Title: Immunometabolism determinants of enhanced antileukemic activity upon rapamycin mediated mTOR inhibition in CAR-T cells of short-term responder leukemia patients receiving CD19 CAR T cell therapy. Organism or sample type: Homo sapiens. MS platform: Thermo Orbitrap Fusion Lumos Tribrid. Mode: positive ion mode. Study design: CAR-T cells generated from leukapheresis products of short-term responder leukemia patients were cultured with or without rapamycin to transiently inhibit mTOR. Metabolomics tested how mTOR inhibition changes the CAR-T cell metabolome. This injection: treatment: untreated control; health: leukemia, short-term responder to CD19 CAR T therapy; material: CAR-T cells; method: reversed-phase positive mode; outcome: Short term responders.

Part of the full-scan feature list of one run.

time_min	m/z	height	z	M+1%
9.11	159.092	3.1e5	-	-
9.11	360.080	2.9e5	-	-
9.12	365.094	5.1e5	-	-
9.12	494.185	3.3e5	-	-
9.12	500.157	3.3e5	-	-
9.12	409.137	3.1e5	-	-
9.12	313.082	3.1e5	-	-
9.13	293.029	7.9e5	-	-
9.13	261.018	4.0e5	-	-
9.13	238.076	3.9e5	-	-
9.15	394.051	4.0e5	-	-
9.19	128.951	7.8e5	-	-
9.20	113.964	1.9e6	-	-
9.20	123.040	2.9e5	-	-
9.21	367.150	3.7e5	1	17
9.23	195.123	2.0e6	1	9
9.23	240.181	8.5e5	1	12
9.24	128.951	8.1e5	-	-
9.25	113.964	1.9e6	-	-
9.25	217.105	1.3e6	1	8
9.25	125.986	6.8e5	-	-
9.25	123.100	4.1e5	-	-
9.29	125.986	6.9e5	-	-
9.29	243.183	6.5e5	2	24
9.30	123.040	3.1e5	1	14
9.31	118.086	1.3e6	-	-
9.32	190.993	1.6e6	-	-
9.32	162.998	9.3e5	-	-
9.33	136.062	8.5e5	-	-
9.33	236.939	5.4e5	-	-
9.33	130.966	4.7e5	-	-
9.33	123.080	4.0e5	-	-
9.33	132.004	3.0e5	-	-
9.35	128.951	8.1e5	-	-
9.35	125.986	7.6e5	-	-
9.35	145.035	7.5e5	1	6
9.36	138.091	6.6e5	-	-
9.38	248.165	6.9e5	1	20
9.39	123.040	3.2e5	-	-
9.39	311.132	2.9e5	-	-
